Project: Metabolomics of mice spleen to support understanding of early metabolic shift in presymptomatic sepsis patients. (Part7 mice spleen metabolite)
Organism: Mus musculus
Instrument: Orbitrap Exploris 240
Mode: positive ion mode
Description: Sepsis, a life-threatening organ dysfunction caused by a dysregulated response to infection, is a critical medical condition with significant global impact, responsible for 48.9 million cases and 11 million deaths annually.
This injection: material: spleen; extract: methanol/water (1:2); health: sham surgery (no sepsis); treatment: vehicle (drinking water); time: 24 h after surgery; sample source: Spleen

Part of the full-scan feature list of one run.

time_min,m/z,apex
6.28,891.312,5.0e5
6.28,572.321,4.9e5
6.28,447.229,4.6e5
6.28,769.754,4.4e5
6.28,632.581,4.2e5
6.28,527.282,4.0e5
6.28,263.103,3.7e5
6.28,842.436,2.8e5
6.28,755.100,2.7e5
6.28,559.314,2.6e5
6.29,757.420,2.4e6
6.29,643.301,1.7e6
6.29,555.314,9.9e5
6.29,70.257,9.5e5
6.29,659.269,8.5e5
6.29,520.252,7.8e5
6.29,451.267,7.3e5
6.29,568.818,7.2e5
6.29,315.132,6.5e5
6.29,70.313,6.2e5
6.29,641.603,6.1e5
6.29,397.244,5.3e5
6.29,891.110,5.0e5
6.29,423.260,4.5e5
6.29,264.143,4.5e5
6.29,498.293,3.9e5
6.29,855.470,3.9e5
6.29,642.354,3.8e5
6.29,890.910,3.3e5
6.29,780.373,3.2e5
6.29,686.374,3.2e5
6.29,574.318,2.9e5
6.30,561.319,1.7e6
6.30,761.364,1.6e6
6.30,275.160,1.4e6
6.30,507.912,1.0e6
6.30,527.355,1.0e6
6.30,72.081,1.0e6
6.30,777.333,9.4e5
6.30,518.558,7.6e5
6.30,83.376,6.1e5
6.30,744.856,3.5e5
6.30,227.175,3.1e5
6.31,324.189,1.2e6
6.31,441.788,1.1e6
6.31,430.303,8.7e5
6.31,403.713,7.8e5
6.31,358.207,5.3e5
6.31,786.432,4.0e5
6.31,743.457,3.9e5
6.31,637.855,3.1e5
6.31,520.964,3.0e5
6.31,535.824,2.9e5
6.32,213.160,1.7e6
6.32,330.142,1.7e6
6.32,658.690,1.4e6
6.32,496.275,1.3e6
6.32,532.371,1.3e6
6.32,552.337,1.1e6
6.32,331.095,1.1e6
6.32,132.102,1.1e6
6.32,232.167,7.6e5
6.32,185.165,7.3e5
6.32,538.324,7.3e5
6.32,390.212,6.9e5
6.32,477.251,5.8e5
6.32,269.126,5.3e5
6.32,596.357,4.3e5
6.32,289.116,2.7e5
6.32,355.203,2.7e5
6.33,380.218,2.2e6
6.33,295.165,2.0e6
6.33,381.729,1.9e6
6.33,492.298,1.3e6
6.33,909.229,1.2e6
6.33,528.093,1.1e6
6.33,527.892,1.0e6
6.33,908.978,9.8e5
6.33,187.108,7.0e5
6.33,886.477,6.7e5
6.33,766.110,6.4e5
6.33,467.225,5.8e5
6.33,73.291,5.7e5
6.33,574.835,4.8e5
6.33,338.148,4.0e5
6.33,575.086,3.8e5
6.33,525.328,3.2e5
6.33,687.034,3.1e5
6.33,599.375,3.0e5
6.33,535.322,2.6e5
6.34,467.286,2.1e6
6.34,443.883,2.1e6
6.34,452.730,2.0e6
6.34,729.350,2.0e6
6.34,269.096,2.0e6
6.34,259.105,2.0e6
6.34,486.569,1.6e6
6.34,781.771,1.2e6
6.34,665.320,1.2e6
6.34,353.722,1.1e6
6.34,665.109,1.0e6
6.34,527.692,1.0e6
6.34,664.859,9.2e5
6.34,727.384,8.2e5
6.34,673.093,7.3e5
6.34,836.417,7.2e5
6.34,475.278,6.1e5
6.34,672.842,5.5e5
6.34,685.379,4.5e5
6.34,727.787,3.6e5
6.34,183.102,3.4e5
6.35,557.946,2.3e6
6.35,681.121,2.1e6
6.35,574.641,2.0e6
6.35,130.159,1.9e6
6.35,292.129,1.7e6
6.35,693.831,1.6e6
6.35,546.267,1.2e6
6.35,481.751,1.0e6
6.35,199.144,8.1e5
6.35,907.825,6.9e5
6.35,843.792,5.4e5
6.35,417.217,4.2e5
6.35,633.096,3.7e5
6.35,330.202,3.7e5
6.35,564.796,3.3e5
6.35,385.245,2.9e5
6.35,418.265,2.9e5
6.37,662.867,2.6e6
6.37,517.269,2.5e6
6.37,621.805,2.5e6
6.37,327.201,1.4e6
6.37,462.890,9.0e5
6.37,699.131,8.5e5
6.37,627.833,7.6e5
6.37,698.881,6.2e5
6.37,530.696,5.3e5
6.37,839.454,5.0e5
6.37,503.324,5.0e5
6.37,667.401,4.6e5
6.37,668.612,4.3e5
6.37,883.486,4.1e5
6.37,668.070,3.1e5
6.38,319.140,1.7e6
6.38,287.137,9.1e5
6.38,657.431,6.5e5
6.38,728.467,4.6e5
6.38,569.330,3.8e5
6.38,623.329,3.1e5
6.39,188.152,2.1e6
6.39,433.879,2.1e6
6.39,333.156,1.5e6
6.39,272.186,1.2e6
6.39,483.293,1.2e6
6.39,723.732,1.2e6
6.39,404.193,1.1e6
6.39,384.549,1.1e6
6.39,684.876,1.0e6
6.39,495.769,9.5e5
6.39,684.625,5.6e5
6.39,235.111,5.6e5
6.39,253.164,5.1e5
6.39,512.918,3.5e5
6.39,426.175,3.5e5
6.39,654.946,3.4e5
6.39,416.228,3.3e5
6.39,596.791,3.3e5
6.39,655.347,3.1e5
6.40,757.381,2.5e6
6.40,811.449,1.3e6
6.40,471.301,1.1e6
6.40,736.714,8.3e5
6.40,332.218,7.5e5
6.40,601.569,6.0e5
6.40,601.319,6.0e5
6.40,801.424,5.6e5
6.40,354.200,4.1e5
6.40,760.738,3.9e5
6.40,387.206,3.0e5
6.40,595.815,2.6e5
6.41,547.257,2.5e6
6.41,202.084,2.2e6
6.41,121.065,1.3e6
6.41,576.913,1.2e6
6.41,583.351,1.1e6
6.41,960.516,1.1e6
6.41,577.113,1.0e6
6.41,439.267,9.9e5
6.41,576.712,9.3e5
6.41,581.790,7.8e5
6.41,726.635,7.6e5
6.41,131.049,7.1e5
6.41,726.384,6.8e5
6.41,500.782,6.2e5
6.41,726.133,5.0e5
6.41,756.417,4.6e5
6.41,458.309,4.3e5
6.41,612.339,3.8e5
6.41,734.369,3.5e5
6.41,734.620,3.4e5
6.42,301.119,2.4e6
6.42,261.127,1.7e6
6.42,279.137,1.6e6
6.42,306.145,1.6e6
6.42,692.361,1.6e6
6.42,413.761,9.1e5
6.42,590.812,3.4e5
6.43,371.229,1.3e6
6.43,412.259,1.2e6
6.43,661.359,9.9e5
6.43,402.233,9.2e5
6.43,393.211,6.5e5
6.43,366.202,5.5e5
6.43,326.207,4.8e5
6.43,388.184,3.6e5
6.43,566.652,3.3e5
6.44,317.147,1.3e6
6.44,876.703,1.1e6
6.44,390.740,8.7e5
6.44,672.010,8.7e5
6.44,347.171,6.0e5
6.44,594.355,5.7e5
6.44,672.345,5.0e5
6.44,410.260,4.2e5
6.44,653.316,3.7e5
6.44,524.953,3.7e5
6.44,359.229,2.9e5
6.45,202.078,2.6e6
6.45,530.273,2.6e6
6.45,302.150,2.6e6
6.45,794.906,2.5e6
6.45,877.205,2.3e6
6.45,876.954,2.1e6
6.45,724.393,1.8e6
6.45,742.648,1.3e6
6.45,724.143,1.2e6
6.45,701.967,1.1e6
6.45,303.131,1.0e6
6.45,742.394,9.2e5
6.45,491.240,9.1e5
6.45,81.070,7.9e5
6.45,705.389,7.1e5
6.45,642.665,7.1e5
6.45,203.086,6.4e5
6.45,701.766,6.4e5
6.45,127.075,5.9e5
6.45,202.180,5.5e5
6.45,520.629,5.4e5
6.45,85.326,5.4e5
6.45,718.339,4.4e5
6.45,420.711,3.8e5
6.45,768.374,3.6e5
6.45,655.330,3.4e5
6.45,336.192,2.7e5
6.45,647.115,2.6e5
6.46,472.276,2.6e6
6.46,596.834,1.6e6
6.46,652.854,1.5e6
6.46,644.340,1.4e6
6.46,596.583,1.0e6
6.46,334.140,8.4e5
6.46,316.223,7.8e5
6.46,583.835,7.6e5
6.46,579.716,7.0e5
6.46,600.023,5.6e5
6.46,332.218,5.1e5
6.46,736.858,4.5e5
6.46,729.886,3.0e5
6.48,818.788,8.7e5
6.48,583.584,7.0e5
6.48,467.562,6.9e5
6.48,324.155,5.7e5
6.48,346.137,4.8e5
6.48,583.377,4.0e5
6.48,726.626,3.8e5
6.48,719.380,3.8e5
6.48,429.234,3.4e5
6.48,751.639,2.6e5
6.49,314.090,2.4e6
6.49,573.243,1.8e6
6.49,520.314,1.6e6
6.49,159.092,1.3e6
6.49,567.290,1.3e6
6.49,595.663,1.1e6
6.49,185.128,7.5e5
6.49,117.070,6.6e5
6.49,513.275,6.3e5
6.49,671.400,5.5e5
6.49,769.154,4.4e5
6.49,612.320,4.3e5
6.49,784.123,4.2e5
6.49,940.947,3.3e5
6.49,584.808,3.1e5
6.49,850.932,2.8e5
6.49,440.250,2.8e5
6.50,748.134,1.4e6
6.50,458.309,1.4e6
6.50,356.162,1.2e6
6.50,538.269,1.1e6
6.50,559.671,7.8e5
6.50,316.127,7.4e5
6.50,585.830,6.6e5
6.50,597.883,6.1e5
6.50,688.844,5.7e5
6.50,732.368,5.1e5
6.50,768.904,5.0e5
6.50,205.083,3.6e5
6.50,768.652,2.7e5
6.50,636.860,2.7e5
6.51,528.936,2.3e6
6.51,373.281,1.4e6
6.51,569.377,1.3e6
6.51,776.103,1.0e6
6.51,747.883,9.6e5
6.51,600.337,8.6e5
6.51,657.324,8.6e5
6.51,145.086,8.5e5
6.51,790.410,7.9e5
6.51,438.551,7.7e5
6.51,792.900,7.3e5
6.51,421.212,5.1e5
6.51,635.533,4.7e5
6.51,104.053,4.6e5
6.52,401.287,2.2e6
6.52,387.260,2.2e6
6.52,309.145,1.7e6
6.52,790.661,1.4e6
6.52,790.912,1.3e6
6.52,244.174,8.0e5
6.52,540.282,7.6e5
6.52,320.124,7.6e5
6.52,524.812,6.9e5
6.52,632.931,5.7e5
6.52,472.800,5.6e5
6.52,794.164,5.6e5
6.52,409.242,5.5e5
6.52,399.260,5.1e5
6.52,632.730,4.8e5
6.52,633.132,4.5e5
6.52,424.753,3.8e5
6.52,799.781,3.7e5
6.52,632.529,3.3e5
6.52,674.405,3.3e5
6.52,527.291,3.2e5
6.52,635.734,3.1e5
6.53,166.086,1.2e6
6.53,618.098,1.1e6
6.53,533.348,1.0e6
6.53,72.081,8.7e5
6.53,823.460,7.1e5
6.53,617.847,6.4e5
6.53,174.149,5.8e5
6.53,446.260,5.6e5
6.53,571.962,5.5e5
6.53,653.317,4.9e5
6.53,614.577,4.8e5
6.53,837.177,4.2e5
6.53,887.459,3.6e5
6.53,640.866,3.2e5
6.53,495.293,3.0e5
6.54,770.918,2.1e6
6.54,642.834,2.1e6
6.54,614.076,1.7e6
6.54,642.582,1.5e6
6.54,770.668,1.4e6
6.54,451.219,1.3e6
6.54,613.826,1.3e6
6.54,694.852,9.2e5
6.54,818.098,8.1e5
6.54,617.137,7.2e5
6.54,616.936,6.8e5
6.54,702.838,5.8e5
6.54,569.402,5.7e5
6.54,694.603,5.3e5
6.54,703.089,5.0e5
6.54,666.096,5.0e5
6.54,717.705,4.7e5
6.54,392.218,4.5e5
6.54,528.683,4.4e5
6.54,926.136,4.0e5
6.54,665.846,4.0e5
6.54,449.240,3.9e5
6.54,577.351,3.6e5
6.54,659.032,3.3e5
6.54,926.468,3.0e5
6.54,487.290,2.9e5
6.54,836.927,2.7e5
6.55,285.124,1.3e6
6.55,320.160,8.2e5
6.55,381.724,6.8e5
6.55,856.441,6.4e5
6.55,631.717,6.1e5
6.55,485.251,6.0e5
6.55,503.325,5.9e5
6.55,252.166,4.5e5
6.55,693.873,3.2e5
6.55,609.322,3.1e5
6.56,164.074,1.2e6
6.56,347.171,9.3e5
6.56,580.293,7.4e5
